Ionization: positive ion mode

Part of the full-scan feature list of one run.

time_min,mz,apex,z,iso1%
17.57,673.614,6.7e1,-,-
17.57,689.644,5.8e1,-,-
17.57,428.406,4.5e1,-,-
17.57,633.464,4.3e1,-,-
17.57,327.248,4.3e1,-,-
17.58,698.599,1.4e2,-,-
17.58,523.839,6.0e1,-,-
17.58,570.573,5.3e1,-,-
17.58,542.551,4.3e1,-,-
17.58,760.177,3.9e1,-,-
17.59,744.573,6.5e1,-,-
17.59,667.665,5.1e1,-,-
17.59,816.618,4.9e1,-,-
17.59,182.189,4.6e1,-,-
17.60,623.599,1.1e2,-,-
17.60,702.665,9.0e1,-,-
17.60,102.089,7.6e1,-,-
17.60,777.561,5.5e1,-,-
17.60,441.410,5.5e1,-,-
17.60,511.385,4.9e1,-,-
17.61,616.451,9.2e1,-,-
17.61,502.415,8.1e1,-,-
17.61,665.643,7.0e1,-,-
17.61,145.986,5.5e1,-,-
17.61,539.406,5.1e1,-,-
17.61,416.296,3.7e1,-,-
17.61,273.163,1.3e2,-,-
17.61,686.632,9.2e1,-,-
17.61,619.431,9.1e1,-,-
17.61,639.520,7.5e1,-,-
17.61,582.464,7.4e1,-,-
17.61,215.123,6.3e1,-,-
17.61,745.569,6.1e1,-,-
17.61,792.223,6.0e1,-,-
17.61,229.137,5.8e1,-,-
17.61,430.314,5.4e1,-,-
17.61,354.287,3.8e1,-,-
17.61,500.496,3.8e1,-,-
17.62,459.328,1.3e2,-,-
17.62,217.103,1.1e2,-,-
17.62,313.227,1.0e2,-,-
17.62,637.612,9.2e1,-,-
17.62,371.267,7.9e1,-,-
17.62,659.497,6.7e1,-,-
17.62,567.440,6.6e1,-,-
17.62,581.455,6.3e1,-,-
17.62,359.232,6.2e1,-,-
17.62,426.394,5.7e1,-,-
17.62,561.373,5.1e1,-,-
17.63,664.639,1.3e2,-,-
17.63,547.372,8.6e1,-,-
17.63,790.219,8.1e1,-,-
17.63,751.493,6.9e1,-,-
17.63,791.223,6.6e1,-,-
17.63,381.310,4.7e1,-,-
17.64,647.602,1.1e2,-,-
17.64,652.647,1.0e2,-,-
17.64,474.379,9.4e1,-,-
17.64,713.591,7.6e1,-,-
17.64,701.538,7.5e1,-,-
17.64,635.414,4.6e1,-,-
17.65,619.566,1.3e2,-,-
17.65,429.306,1.1e2,-,-
17.65,431.318,7.1e1,-,-
17.65,577.377,6.2e1,-,-
17.66,487.370,1.4e2,-,-
17.66,635.587,1.1e2,-,-
17.66,419.325,1.1e2,-,-
17.66,533.350,1.1e2,-,-
17.66,611.504,9.4e1,-,-
17.66,716.664,9.3e1,-,-
17.66,706.683,8.0e1,-,-
17.66,725.617,5.8e1,-,-
17.66,472.374,5.3e1,-,-
17.66,621.399,5.2e1,-,-
17.66,756.596,5.1e1,-,-
17.66,412.376,5.1e1,-,-
17.67,589.513,1.4e2,-,-
17.67,504.430,1.3e2,-,-
17.67,525.501,1.1e2,-,-
17.67,668.567,9.9e1,-,-
17.67,627.531,9.9e1,-,-
17.67,415.291,9.6e1,-,-
17.67,411.352,8.2e1,-,-
17.67,675.496,6.9e1,-,-
17.67,711.594,6.8e1,-,-
17.67,681.575,4.6e1,-,-
17.67,481.431,1.3e2,-,-
17.67,443.324,1.2e2,-,-
17.67,431.324,8.4e1,-,-
17.67,705.507,7.2e1,-,-
17.67,754.648,7.0e1,-,-
17.67,486.385,6.7e1,-,-
17.67,482.817,4.9e1,-,-
17.67,458.358,4.7e1,-,-
17.68,686.626,1.3e2,-,-
17.68,688.639,1.2e2,-,-
17.68,649.605,1.1e2,-,-
17.68,450.393,1.1e2,-,-
17.68,476.410,1.1e2,-,-
17.68,671.557,1.0e2,-,-
17.68,541.426,9.6e1,-,-
17.68,583.472,9.3e1,-,-
17.68,417.298,8.6e1,-,-
17.68,394.328,7.7e1,-,-
17.68,499.492,4.7e1,-,-
17.69,635.600,1.4e2,-,-
17.69,597.484,1.2e2,-,-
17.69,498.481,1.0e2,-,-
17.69,651.625,9.3e1,-,-
17.69,446.338,7.9e1,-,-
17.69,675.507,7.4e1,-,-
17.69,470.453,7.2e1,-,-
17.69,681.682,3.5e1,-,-
17.70,674.629,1.3e2,1,55
17.70,543.435,1.2e2,-,-
17.70,595.573,1.2e2,-,-
17.70,467.414,1.2e2,-,-
17.70,488.393,9.5e1,-,-
17.70,624.506,8.9e1,-,-
17.70,553.431,8.5e1,-,-
17.70,611.611,8.0e1,-,-
17.70,616.435,6.2e1,-,-
17.70,513.506,5.3e1,-,-
17.70,511.377,5.2e1,-,-
17.70,402.278,5.2e1,-,-
17.70,906.222,4.8e1,-,-
17.70,598.615,4.6e1,-,-
17.70,746.716,4.6e1,-,-
17.70,427.378,4.2e1,-,-
17.71,451.385,1.3e2,-,-
17.71,657.552,1.3e2,-,-
17.71,545.452,1.3e2,-,-
17.71,516.431,1.2e2,-,-
17.71,502.412,1.1e2,-,-
17.71,702.518,1.1e2,-,-
17.71,637.615,9.9e1,-,-
17.71,436.380,8.4e1,-,-
17.71,380.323,7.8e1,-,-
17.71,740.634,7.8e1,-,-
17.71,659.603,7.4e1,-,-
17.71,434.355,7.2e1,-,-
17.71,652.534,6.6e1,-,-
17.71,661.490,6.5e1,-,-
17.71,694.696,6.2e1,-,-
17.71,761.556,6.2e1,-,-
17.71,542.540,5.4e1,-,-
17.71,719.514,5.0e1,-,-
17.72,544.457,1.2e2,-,-
17.72,581.561,1.2e2,-,-
17.72,690.659,1.1e2,-,-
17.72,514.411,7.9e1,-,-
17.72,623.492,7.0e1,-,-
17.72,539.407,6.4e1,-,-
17.72,772.571,5.0e1,-,-
17.72,367.308,4.7e1,-,-
17.72,526.518,1.2e2,1,50
17.72,654.558,1.2e2,-,-
17.72,599.495,1.2e2,-,-
17.72,696.599,1.2e2,-,-
17.72,461.366,1.1e2,-,-
17.72,596.493,1.0e2,-,-
17.72,663.627,9.4e1,-,-
17.72,469.422,8.7e1,-,-
17.72,448.373,8.6e1,-,-
17.72,710.637,8.6e1,-,-
17.72,689.653,5.5e1,-,-
17.72,667.656,5.3e1,-,-
17.72,906.685,5.2e1,-,-
17.72,801.602,5.2e1,-,-
17.73,672.608,1.4e2,-,-
17.73,503.413,1.4e2,-,-
17.73,587.491,1.3e2,-,-
17.73,421.339,1.2e2,-,-
17.73,449.371,1.0e2,-,-
17.73,597.585,9.6e1,-,-
17.73,437.372,8.9e1,-,-
17.73,595.466,8.7e1,-,-
17.73,616.449,8.2e1,-,-
17.73,582.462,8.0e1,-,-
17.73,486.390,7.7e1,-,-
17.73,554.439,7.3e1,-,-
17.73,471.358,6.6e1,-,-
17.73,368.299,6.2e1,-,-
17.73,398.355,6.1e1,-,-
17.73,336.291,5.3e1,-,-
17.73,381.311,5.2e1,-,-
17.74,609.586,1.4e2,-,-
17.74,559.467,1.3e2,-,-
17.74,490.416,1.2e2,-,-
17.74,702.665,9.9e1,-,-
17.74,435.353,9.4e1,-,-
17.74,420.332,6.6e1,-,-
17.74,570.575,6.2e1,-,-
17.74,666.543,6.2e1,-,-
17.74,229.141,5.0e1,-,-
17.74,611.169,4.8e1,-,-
17.75,533.460,1.3e2,-,-
17.75,477.400,1.3e2,-,-
17.75,728.609,1.2e2,-,-
